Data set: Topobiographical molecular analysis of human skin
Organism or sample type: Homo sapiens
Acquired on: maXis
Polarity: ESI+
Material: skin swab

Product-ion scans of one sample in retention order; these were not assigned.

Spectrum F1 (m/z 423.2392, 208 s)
423.239 21
421.227 8
387.224 6
380.124 7
367.218 7
366.129 7
340.238 7
291.192 7
285.073 7
277.103 7
276.051 7
225.108 27
223.130 7
223.094 100
197.049 6
193.125 6
180.023 7
175.092 7
155.107 6
155.058 7
153.047 6
149.061 6
146.044 6
139.115 7
137.832 6
120.150 6
119.090 6
105.069 7

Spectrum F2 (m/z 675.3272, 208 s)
560.301 8
521.699 9
490.301 8
392.741 8
391.233 12
366.139 8
365.135 68
361.222 8
343.096 11
337.101 21
335.184 13
329.086 8
327.155 8
327.127 14
313.090 100
295.130 7
295.082 11
282.140 9
225.091 12
182.054 8
181.051 11
170.046 8
169.048 15
163.074 19
152.041 9
151.039 96
150.062 9
137.059 8

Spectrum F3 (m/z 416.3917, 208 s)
411.455 100
398.356 71
378.242 94
364.237 74
332.123 84
320.134 74
315.102 77
301.208 71
259.159 77
254.079 84
238.218 87
233.075 97
218.171 74
217.145 74
215.028 71
189.109 74
185.011 71
179.082 74
171.113 71
143.073 71
139.004 81
132.072 84
121.100 81
121.043 68
117.073 77
105.074 68
103.078 71
95.084 71

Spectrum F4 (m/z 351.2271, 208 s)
349.200 100
334.201 32
253.107 36
240.017 35
225.115 37
222.086 33
221.091 28
198.080 28
196.115 28
189.123 31
182.142 33
181.134 47
171.095 27
171.068 50
170.054 27
167.108 32
163.120 32
161.097 27
154.120 51
149.056 28
141.091 32
139.037 27
133.107 29
127.038 32
125.059 35
115.061 28
112.989 32
105.070 27

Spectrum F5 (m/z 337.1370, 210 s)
335.181 100
320.193 19
319.194 16
317.109 16
299.189 18
283.136 16
275.079 34
269.187 19
262.115 19
258.136 16
257.074 21
244.103 19
242.113 16
238.111 16
233.118 15
223.097 16
221.062 15
218.010 18
213.126 16
203.104 16
200.069 16
173.088 16
159.117 16
154.180 19
148.050 16
141.186 17
121.106 17
98.977 22

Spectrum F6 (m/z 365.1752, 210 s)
363.212 71
363.178 73
348.204 66
334.704 59
308.163 61
295.681 63
291.192 100
265.102 56
249.099 61
247.107 59
243.097 90
237.154 54
224.996 61
223.927 59
203.138 54
195.084 63
191.083 66
189.087 56
180.074 71
179.106 56
171.074 56
155.102 54
129.021 56
123.044 61
119.084 54
117.052 54
109.102 56
91.056 56

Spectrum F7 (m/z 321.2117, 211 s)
319.190 5
319.161 5
305.182 5
304.172 17
303.171 100
298.162 6
290.046 4
247.167 4
245.070 5
237.124 5
227.119 4
204.086 4
193.128 5
167.088 5
158.081 5
151.026 5
149.063 6
143.004 4
142.054 5
135.119 5
132.067 5
123.076 5
121.100 7
121.039 22
119.086 9
109.100 4
105.037 4
93.050 5

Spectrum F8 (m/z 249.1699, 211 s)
247.130 38
247.086 42
232.065 40
223.087 46
220.125 37
215.103 56
212.021 42
211.065 100
207.088 46
206.090 38
205.124 50
178.995 37
177.088 44
174.073 46
171.012 48
167.075 42
163.148 38
163.085 40
155.100 38
155.001 38
151.117 44
148.055 54
147.077 44
145.098 46
143.106 50
143.070 37
131.048 38
77.109 40

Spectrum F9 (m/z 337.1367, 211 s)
335.219 34
335.179 100
335.137 25
329.090 25
318.166 23
317.216 20
290.144 22
286.158 30
281.099 34
279.076 23
277.108 22
275.082 25
266.070 20
257.201 20
235.086 23
234.114 20
228.108 24
217.012 24
209.156 21
177.169 20
149.090 20
135.080 24
134.068 21
126.869 21
120.045 24
113.061 20
101.057 24
95.047 21

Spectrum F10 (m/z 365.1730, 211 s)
363.219 46
363.176 56
362.228 50
348.211 100
340.143 44
331.223 44
324.120 46
317.220 46
309.165 44
307.197 48
277.099 60
271.170 58
264.122 42
261.096 50
247.084 48
243.135 46
233.169 50
227.101 58
208.119 50
191.108 54
191.066 48
163.067 42
149.090 50
137.054 42
128.892 54
121.040 50
117.066 48
109.028 42

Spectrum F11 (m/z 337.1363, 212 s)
335.182 100
335.145 29
324.142 23
324.063 24
317.113 23
293.109 20
283.089 20
277.060 24
243.150 20
242.116 21
223.094 21
213.056 23
188.069 20
184.055 21
183.104 25
175.158 23
172.116 21
167.108 23
146.071 30
145.099 22
139.072 21
128.040 23
115.042 20
114.863 19
111.011 23
109.061 25
107.085 23
101.023 20

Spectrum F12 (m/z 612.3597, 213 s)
463.231 14
409.198 11
380.192 9
373.184 9
365.131 9
361.179 14
349.176 16
337.204 9
325.179 19
318.200 11
308.173 21
307.168 83
302.175 13
301.179 16
295.101 13
284.171 21
283.168 100
267.160 10
260.088 10
259.081 9
173.094 17
173.064 12
150.076 15
147.082 11
133.050 27
115.041 12
107.049 28
97.026 11

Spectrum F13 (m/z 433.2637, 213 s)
379.185 10
362.179 6
361.181 28
350.183 5
349.179 25
334.185 5
333.183 5
325.179 8
319.165 6
309.171 8
308.174 27
307.168 100
306.157 8
245.142 5
234.086 6
233.079 13
224.091 8
213.127 14
211.110 5
189.127 11
187.112 19
173.096 7
147.082 7
133.063 10
131.048 18
121.067 8
115.038 7
107.048 41

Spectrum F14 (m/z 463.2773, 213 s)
461.219 21
429.211 14
409.204 29
401.254 11
391.193 23
373.181 25
372.986 11
350.182 18
349.180 57
331.166 12
319.173 23
309.175 13
308.178 16
307.170 100
284.171 14
283.170 58
269.108 15
255.135 13
233.079 15
213.128 29
189.131 12
173.058 22
160.084 11
147.084 16
133.085 11
133.064 16
131.048 25
107.049 48

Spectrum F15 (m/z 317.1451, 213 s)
300.218 13
298.120 7
291.041 6
283.203 7
275.164 7
267.199 6
261.135 6
259.060 6
256.175 6
251.093 13
239.134 6
236.176 7
231.068 11
230.116 8
201.010 6
189.130 10
176.033 7
170.994 6
159.100 6
150.062 34
149.060 100
148.969 7
147.104 6
122.066 6
109.096 6
107.050 17
105.032 24
101.874 7

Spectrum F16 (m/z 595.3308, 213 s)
593.330 14
592.539 13
523.386 12
409.200 17
379.187 20
373.177 16
361.182 14
351.180 13
349.178 36
343.182 18
337.105 16
331.168 16
325.180 13
307.253 13
307.168 100
295.098 14
284.170 28
283.169 39
253.088 11
233.103 16
227.011 12
213.123 27
173.094 12
173.062 19
171.081 11
132.052 16
131.048 29
107.049 53

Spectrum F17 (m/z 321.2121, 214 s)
319.114 6
305.170 7
304.172 27
303.170 100
285.156 5
275.183 5
260.139 5
227.110 4
210.138 5
209.165 9
194.095 5
193.092 5
187.107 5
172.996 5
163.073 5
162.096 4
151.088 4
150.099 5
135.053 4
133.040 4
127.075 5
124.085 6
122.043 4
121.039 23
114.097 6
107.083 8
101.021 4
95.051 5

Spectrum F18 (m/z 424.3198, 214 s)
422.225 55
421.220 55
386.149 44
385.106 47
383.154 51
378.271 71
363.256 55
344.901 49
317.115 71
252.118 44
242.116 49
235.086 45
232.135 51
229.140 44
225.106 44
217.082 44
209.084 45
167.064 42
160.994 42
157.065 44
156.075 55
151.053 44
131.071 49
121.060 49
111.044 45
110.071 100
107.048 42
105.072 49

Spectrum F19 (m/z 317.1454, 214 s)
315.254 8
315.172 25
301.146 6
299.153 15
289.180 8
283.194 9
281.179 10
277.149 7
275.068 7
255.189 7
243.119 6
238.141 6
234.982 6
221.094 6
213.044 7
207.076 9
203.025 8
202.095 9
199.092 6
187.059 6
185.089 6
184.068 7
167.072 7
151.040 8
150.061 22
149.060 100
149.025 7
105.033 33

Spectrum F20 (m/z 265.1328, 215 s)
263.153 7
247.097 10
235.096 11
223.094 15
219.095 8
218.088 8
217.084 37
207.138 6
206.089 20
205.086 100
203.071 28
199.111 6
191.110 5
190.062 61
187.102 5
187.073 6
181.118 9
181.046 9
175.108 5
175.041 5
174.063 6
173.059 87
147.044 13
145.064 14
132.089 6
131.084 5
128.063 15
115.054 33

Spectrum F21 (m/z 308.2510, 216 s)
306.173 26
291.197 43
289.212 22
275.203 24
273.819 22
272.288 22
269.151 28
251.247 23
247.177 23
247.070 29
246.873 22
239.109 23
232.102 22
217.112 23
197.119 23
196.090 28
188.871 23
187.146 21
171.102 22
169.122 24
155.001 23
137.082 22
136.076 54
123.066 27
122.061 100
121.062 21
111.080 34
105.031 27

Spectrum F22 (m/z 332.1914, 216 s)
317.089 7
314.148 23
297.137 11
295.190 12
266.090 8
237.124 6
227.095 6
225.082 7
218.136 7
212.085 10
209.118 7
191.103 7
189.120 6
150.061 11
149.060 100
143.060 6
133.065 10
127.104 6
127.076 8
125.095 6
119.084 8
118.064 7
118.049 6
108.060 7
107.085 12
107.050 12
106.034 12
105.033 19

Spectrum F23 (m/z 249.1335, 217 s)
247.235 51
241.078 59
237.023 59
233.194 56
220.099 54
218.103 56
217.124 54
215.148 49
215.098 51
212.067 62
208.088 62
205.155 100
205.124 67
190.062 54
189.161 51
187.113 56
182.980 59
178.139 59
177.921 51
177.095 51
161.090 56
154.054 56
147.060 87
135.080 59
127.075 56
113.989 54
107.050 51
106.071 62

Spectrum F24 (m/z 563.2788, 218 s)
560.333 10
551.305 10
527.615 12
507.487 10
499.017 12
498.493 16
485.312 13
456.531 12
411.245 10
358.217 10
341.229 9
338.105 20
337.106 100
335.174 17
325.077 9
298.148 11
287.128 10
273.096 11
258.136 9
249.146 11
249.115 19
248.992 9
243.153 9
242.110 11
237.130 12
215.024 10
133.089 10
100.112 9

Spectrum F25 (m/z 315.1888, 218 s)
313.165 10
297.167 11
295.141 6
286.158 6
283.193 6
281.177 6
277.195 6
259.082 6
254.085 7
228.187 6
224.147 6
223.059 7
183.098 6
174.076 6
171.126 9
153.091 7
153.054 6
150.065 13
149.059 100
141.070 6
135.082 6
123.044 6
123.011 6
117.066 6
116.860 6
107.051 21
105.032 23
97.068 7

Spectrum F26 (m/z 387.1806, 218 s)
385.218 17
370.137 26
369.133 79
357.134 16
352.126 20
351.216 16
351.120 57
339.119 22
338.112 44
337.105 100
320.104 20
319.096 26
309.110 20
307.093 21
295.097 15
287.072 23
263.072 15
248.083 17
233.058 16
223.091 23
219.091 24
207.078 21
195.063 31
191.069 36
189.067 17
187.075 18
185.115 20
107.084 18

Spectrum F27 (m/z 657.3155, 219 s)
615.387 10
586.187 9
524.943 10
519.631 9
474.778 10
470.279 8
470.176 8
445.766 9
403.088 8
357.166 14
351.216 11
347.138 11
343.100 56
339.164 14
338.110 9
283.083 12
270.166 8
259.146 9
219.141 9
209.078 15
199.058 19
181.049 100
173.057 11
167.124 9
153.053 9
149.060 11
105.069 8
91.128 9

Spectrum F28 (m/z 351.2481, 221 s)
349.197 100
332.203 21
315.192 20
298.179 24
297.181 22
294.189 21
291.178 22
277.056 21
269.177 20
267.116 27
265.118 30
264.125 25
255.151 32
252.099 22
251.115 23
247.054 27
241.155 23
233.124 19
215.063 22
213.111 19
208.016 20
182.094 25
177.092 28
166.084 24
163.082 23
129.057 28
111.083 22
105.033 22

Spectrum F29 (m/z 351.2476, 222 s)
349.276 19
349.204 100
349.157 22
318.656 23
316.207 18
313.199 23
299.212 25
288.271 20
272.147 20
272.091 20
265.137 19
264.093 41
263.095 27
255.135 21
241.121 19
233.154 18
211.067 18
210.106 30
200.064 18
195.100 19
192.079 24
191.086 23
169.106 19
152.104 20
129.068 19
116.997 19
96.993 21
93.074 23

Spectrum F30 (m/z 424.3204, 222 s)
422.258 84
422.228 46
383.176 46
376.273 33
365.148 29
364.188 43
301.173 33
279.062 30
253.104 32
247.060 32
243.113 28
237.106 29
225.151 33
225.106 29
217.090 30
210.146 28
206.165 29
202.094 28
196.135 28
195.095 29
193.081 28
188.986 29
161.037 32
159.117 35
133.105 32
125.057 57
110.070 100
95.060 35

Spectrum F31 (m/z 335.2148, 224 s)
333.212 42
333.164 73
328.160 32
326.735 36
313.065 33
301.177 32
295.047 32
292.202 32
283.129 42
271.164 36
253.157 33
245.186 35
225.062 41
221.074 36
218.115 32
211.047 38
201.087 39
190.130 32
181.108 35
178.081 35
176.112 38
175.108 33
160.989 33
151.007 32
150.066 50
149.060 100
106.038 42
105.035 59

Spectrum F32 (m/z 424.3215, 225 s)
422.228 60
421.262 70
391.205 48
389.834 56
361.230 44
330.169 52
323.111 50
320.102 50
312.099 58
291.121 46
255.145 46
251.200 80
242.147 44
227.089 48
225.145 44
222.055 58
209.124 42
183.116 54
175.079 56
163.112 52
146.058 44
121.104 44
120.086 56
113.059 42
111.078 52
110.071 100
107.083 42
95.060 42

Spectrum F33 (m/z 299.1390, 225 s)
297.149 100
280.140 42
279.141 66
276.173 28
272.085 37
271.084 43
263.203 28
263.169 33
257.247 27
238.094 34
237.091 78
220.081 27
219.078 36
211.071 59
205.107 28
202.102 27
197.110 29
191.080 31
189.090 26
176.071 26
175.087 29
162.871 31
144.097 27
141.049 32
123.117 26
109.098 27
99.082 27
97.068 31

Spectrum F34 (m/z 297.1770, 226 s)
295.199 14
280.139 55
279.136 100
268.092 16
266.132 15
265.108 14
261.185 13
261.133 16
247.088 22
238.093 14
237.091 75
223.078 23
219.080 18
211.071 19
210.124 20
210.063 16
209.120 31
209.090 16
208.093 20
206.105 14
199.147 13
199.071 30
190.081 20
189.073 17
165.069 25
161.102 13
146.066 17
135.087 13

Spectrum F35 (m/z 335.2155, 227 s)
335.218 64
333.209 47
333.163 84
319.188 47
318.131 47
276.084 49
257.217 47
257.095 53
256.076 58
253.078 47
226.137 58
224.102 56
222.109 51
198.120 53
194.096 51
193.120 47
173.133 53
151.078 58
149.129 49
149.060 100
147.075 56
137.059 44
133.047 44
130.064 62
126.106 47
120.079 53
110.073 51
99.080 49

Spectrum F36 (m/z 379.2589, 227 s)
377.204 70
362.213 68
361.192 75
359.260 58
359.217 75
347.198 70
346.250 92
337.238 60
278.130 73
261.151 90
247.082 63
220.873 63
205.161 60
187.154 55
177.090 55
159.068 60
145.035 55
141.057 55
139.049 78
133.086 63
131.039 73
127.075 58
125.095 58
120.067 63
119.086 60
111.120 58
106.065 55
105.071 100

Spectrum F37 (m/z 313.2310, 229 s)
295.189 8
293.209 11
279.162 7
275.196 12
261.193 9
227.107 7
221.154 8
215.177 7
211.170 10
210.117 8
209.116 34
197.114 9
193.162 13
193.106 10
187.148 9
177.090 8
175.143 8
155.106 8
150.060 8
149.059 100
147.119 8
128.056 7
127.113 10
125.050 7
125.001 8
107.089 13
105.034 27
91.054 8

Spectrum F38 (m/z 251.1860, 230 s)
249.144 74
249.106 32
235.971 36
235.785 38
234.150 32
233.155 100
233.048 38
232.084 40
232.032 36
231.112 47
222.115 51
207.172 47
207.143 38
206.973 38
193.084 38
155.104 38
147.908 43
147.130 47
144.031 43
143.068 36
138.064 55
137.128 40
133.982 40
133.102 45
127.075 43
111.078 40
105.033 81

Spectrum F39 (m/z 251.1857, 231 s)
249.182 17
249.146 100
249.112 20
249.074 15
234.154 17
233.149 25
221.091 15
210.152 15
195.090 31
195.053 15
177.100 18
151.113 18
135.117 15
121.023 16
105.066 18
105.031 30
95.088 21

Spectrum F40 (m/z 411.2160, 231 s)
311.120 5
223.079 14
218.086 15
217.084 100
160.990 5

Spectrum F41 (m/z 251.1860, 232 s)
249.185 49
249.148 100
234.150 43
233.154 62
231.115 43
225.038 40
211.055 45
209.101 40
207.134 36
195.086 40
183.137 32
166.051 36
157.117 36
147.096 42
145.054 45
143.086 26
136.011 43
135.119 43
134.107 36
122.104 53
109.098 42
105.037 43

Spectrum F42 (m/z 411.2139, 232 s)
409.219 16
409.175 12
393.236 12
379.198 11
374.229 22
373.225 12
355.207 15
351.141 32
296.092 12
295.165 14
280.223 15
257.045 10
251.162 16
248.134 12
245.141 12
231.119 11
225.118 11
218.084 27
217.083 100
216.132 10
195.036 10
185.113 13
183.029 11
161.095 10
148.123 11
137.010 12
105.035 10
95.049 12

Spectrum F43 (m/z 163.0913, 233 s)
106.035 14
105.034 100

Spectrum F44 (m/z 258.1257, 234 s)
245.092 10
240.127 7
239.127 58
236.089 12
235.120 7
229.077 11
218.118 5
217.081 10
213.248 6
212.200 16
197.099 5
197.011 7
195.053 6
164.077 8
163.076 100
160.991 7
147.118 6
139.171 5
123.044 15
121.102 5
120.052 6
119.082 5
113.057 5
106.036 9
105.034 76
94.065 6
91.870 5
76.001 6

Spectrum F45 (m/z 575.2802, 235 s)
536.357 8
459.361 5
455.139 7
442.306 5
438.138 5
434.073 5
366.141 7
365.139 15
364.271 5
338.106 34
337.104 100
335.108 9
262.113 8
261.110 25
244.029 6
236.940 6
235.135 6
215.060 5
208.005 5
205.098 5
195.150 5
179.000 6
177.092 5
163.077 11
153.069 5
143.101 5
109.038 6
107.084 8

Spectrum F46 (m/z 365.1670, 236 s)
363.215 100
363.182 51
347.199 24
331.193 22
328.171 26
317.202 19
311.190 22
290.304 17
279.119 19
278.774 17
277.080 19
272.098 19
264.125 21
258.203 18
247.131 19
247.089 17
197.005 17
196.952 22
193.084 22
189.054 19
182.048 18
179.003 18
168.110 17
167.071 20
162.063 20
109.098 19
105.031 17
99.042 16

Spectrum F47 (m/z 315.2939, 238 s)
313.156 4
309.145 8
305.711 7
305.676 7
296.211 7
286.182 6
277.181 7
259.022 7
252.133 7
213.207 10
212.199 37
194.129 6
163.075 7
160.994 6
155.105 7
152.995 7
150.061 6
149.059 100
147.082 7
143.106 7
135.080 7
119.084 8
106.035 5
105.034 35
99.040 7
95.080 6
94.049 6

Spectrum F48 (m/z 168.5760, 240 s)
166.056 22
157.049 44
154.077 12
153.090 32
147.075 16
136.986 13
135.079 23
134.012 11
129.057 11
127.075 11
125.096 68
115.072 16
115.038 25
112.994 14
111.082 27
111.044 41
107.086 100
106.038 18
105.068 12
105.034 42
104.948 11
102.025 12
101.022 21
99.043 31
93.064 12
92.053 11
91.057 13
75.006 13

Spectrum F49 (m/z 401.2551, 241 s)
383.210 49
365.221 43
360.165 32
316.151 37
287.158 31
284.114 37
264.112 32
238.097 57
229.134 32
229.080 32
227.126 73
227.057 33
219.106 33
218.127 31
217.133 31
216.079 31
213.111 77
213.073 35
209.116 31
209.038 31
189.115 33
171.098 100
157.084 84
135.085 36
132.095 39
125.095 56
95.055 32
87.986 33

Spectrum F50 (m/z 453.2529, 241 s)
451.269 100
438.234 27
434.272 28
434.195 34
433.257 28
433.203 29
394.232 27
393.237 44
379.117 27
367.222 29
343.204 27
335.184 38
331.163 29
301.108 33
292.204 31
267.152 30
265.108 28
262.103 29
261.108 59
258.114 27
244.063 29
243.067 28
204.126 30
177.983 27
167.006 28
163.107 31
107.054 29
105.032 30

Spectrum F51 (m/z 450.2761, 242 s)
447.295 7
447.153 6
435.216 9
434.209 16
433.204 100
431.091 6
425.194 6
414.232 9
413.212 12
389.185 6
335.188 6
321.135 6
291.158 9
260.743 6
245.137 8
239.128 6
197.007 5
181.097 5
179.000 7
166.138 5
163.074 5
155.070 10
149.019 6
143.071 6
126.073 6
121.034 5
111.043 6
93.070 5
